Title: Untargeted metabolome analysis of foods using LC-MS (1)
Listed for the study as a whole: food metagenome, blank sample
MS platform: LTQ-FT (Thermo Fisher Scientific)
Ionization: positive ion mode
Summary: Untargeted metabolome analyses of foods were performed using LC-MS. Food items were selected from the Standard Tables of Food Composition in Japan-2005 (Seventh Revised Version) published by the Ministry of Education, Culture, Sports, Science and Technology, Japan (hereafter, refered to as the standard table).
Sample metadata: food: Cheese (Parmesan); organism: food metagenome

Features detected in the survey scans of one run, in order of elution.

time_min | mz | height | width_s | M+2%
102.40 | 652.531 | 3.4e4 | 25 | -
102.40 | 437.362 | 3.3e4 | 78 | -
102.40 | 689.587 | 2.7e4 | 40 | -
102.40 | 555.466 | 2.0e4 | 52 | -
102.40 | 779.650 | 1.9e4 | 25 | -
102.40 | 1152.028 | 1.7e4 | 36 | -
102.45 | 763.622 | 1.7e5 | 186 | -
102.45 | 300.225 | 2.0e4 | 68 | -
102.51 | 812.663 | 2.6e5 | 226 | 16
102.58 | 786.647 | 6.5e5 | 148 | -
102.58 | 963.861 | 9.8e4 | 18 | -
102.58 | 820.630 | 8.4e4 | 173 | -
102.58 | 965.866 | 3.4e4 | 25 | -
102.58 | 734.602 | 3.3e4 | 29 | -
102.58 | 1120.599 | 3.1e4 | 114 | -
102.58 | 452.395 | 2.0e4 | 15 | -
102.64 | 563.266 | 2.4e5 | 18 | -
102.64 | 773.641 | 2.0e5 | 190 | -
102.64 | 764.623 | 1.0e5 | 185 | -
102.64 | 794.617 | 9.7e4 | 170 | -
102.64 | 1036.700 | 8.2e4 | 14 | -
102.64 | 847.751 | 5.6e4 | 36 | -
102.64 | 966.710 | 3.9e4 | 14 | -
102.64 | 967.416 | 3.3e4 | 22 | -
102.64 | 1058.676 | 3.2e4 | 14 | -
102.64 | 394.581 | 2.8e4 | 75 | -
102.64 | 610.564 | 2.6e4 | 30 | -
102.64 | 1127.645 | 2.1e4 | 25 | -
102.64 | 610.183 | 1.9e4 | 44 | -
102.64 | 825.681 | 1.8e4 | 18 | -
102.69 | 945.710 | 2.6e5 | 171 | -
102.69 | 749.605 | 2.1e5 | 213 | -
102.69 | 748.617 | 5.0e4 | 25 | -
102.69 | 326.305 | 3.6e4 | 18 | -
102.69 | 519.210 | 2.9e4 | 69 | -
102.69 | 781.644 | 2.8e4 | 86 | -
102.69 | 582.484 | 2.2e4 | 71 | -
102.69 | 1160.092 | 1.6e4 | 30 | -
102.75 | 587.511 | 3.7e4 | 25 | -
102.75 | 1124.103 | 2.8e4 | 22 | -
102.75 | 652.542 | 2.5e4 | 38 | -
102.75 | 1310.092 | 2.1e4 | 57 | -
102.81 | 937.849 | 2.9e5 | 19 | 34
102.81 | 717.521 | 7.2e4 | 22 | -
102.81 | 647.485 | 2.4e4 | 142 | -
102.81 | 826.648 | 1.9e4 | 18 | -
102.81 | 800.660 | 1.8e4 | 94 | -
102.88 | 1250.134 | 8.1e4 | 15 | 55
102.88 | 766.626 | 5.4e4 | 204 | -
102.88 | 777.630 | 2.3e4 | 76 | -
102.94 | 281.248 | 1.3e5 | 23 | -
102.94 | 633.400 | 8.0e4 | 19 | -
102.94 | 789.654 | 3.5e4 | 100 | -
102.94 | 628.441 | 2.6e4 | 16 | -
102.94 | 790.645 | 2.5e4 | 140 | -
102.94 | 1127.967 | 2.4e4 | 23 | -
102.94 | 574.500 | 2.4e4 | 23 | -
102.94 | 565.407 | 1.7e4 | 27 | -
103.01 | 1010.863 | 4.1e4 | 20 | -
103.01 | 981.878 | 2.9e4 | 16 | -
103.08 | 795.620 | 4.6e4 | 202 | -
103.08 | 748.630 | 4.5e4 | 24 | -
103.08 | 746.534 | 2.8e4 | 72 | -
103.08 | 947.705 | 2.3e4 | 114 | -
103.08 | 819.609 | 2.0e4 | 32 | -
103.08 | 669.562 | 1.7e4 | 23 | -
103.13 | 695.526 | 3.7e4 | 82 | -
103.13 | 612.644 | 3.2e4 | 48 | -
103.20 | 677.534 | 9.1e5 | 243 | -
103.20 | 686.599 | 9.1e5 | 132 | 10
103.20 | 747.581 | 5.7e4 | 181 | -
103.20 | 966.694 | 5.3e4 | 90 | -
103.20 | 756.651 | 4.4e4 | 118 | -
103.20 | 920.684 | 2.7e4 | 31 | -
103.20 | 535.469 | 2.1e4 | 74 | -
103.20 | 715.540 | 1.7e4 | 41 | -
103.27 | 684.579 | 8.7e5 | 240 | -
103.27 | 963.863 | 1.5e5 | 20 | -
103.27 | 658.563 | 1.5e5 | 164 | -
103.27 | 663.560 | 6.5e4 | 223 | -
103.27 | 775.617 | 6.5e4 | 219 | -
103.27 | 774.638 | 5.9e4 | 113 | -
103.27 | 965.870 | 4.6e4 | 23 | -
103.27 | 735.596 | 2.9e4 | 164 | -
103.27 | 689.523 | 2.8e4 | 38 | -
103.27 | 801.635 | 2.1e4 | 123 | -
103.27 | 576.508 | 1.9e4 | 148 | -
103.27 | 778.643 | 1.7e4 | 67 | -
103.33 | 700.606 | 2.0e5 | 202 | -
103.33 | 1277.160 | 3.4e4 | 20 | -
103.33 | 975.744 | 2.1e4 | 56 | -
103.40 | 711.597 | 3.8e5 | 170 | -
103.40 | 751.619 | 1.1e5 | 174 | -
103.40 | 693.511 | 1.0e5 | 215 | -
103.40 | 1330.087 | 2.0e4 | 44 | -
103.46 | 772.633 | 4.8e5 | 193 | -
103.46 | 1133.889 | 2.9e4 | 56 | -
103.46 | 643.572 | 2.8e4 | 49 | -
103.54 | 493.350 | 3.3e4 | 48 | -
103.54 | 734.599 | 3.3e4 | 107 | -
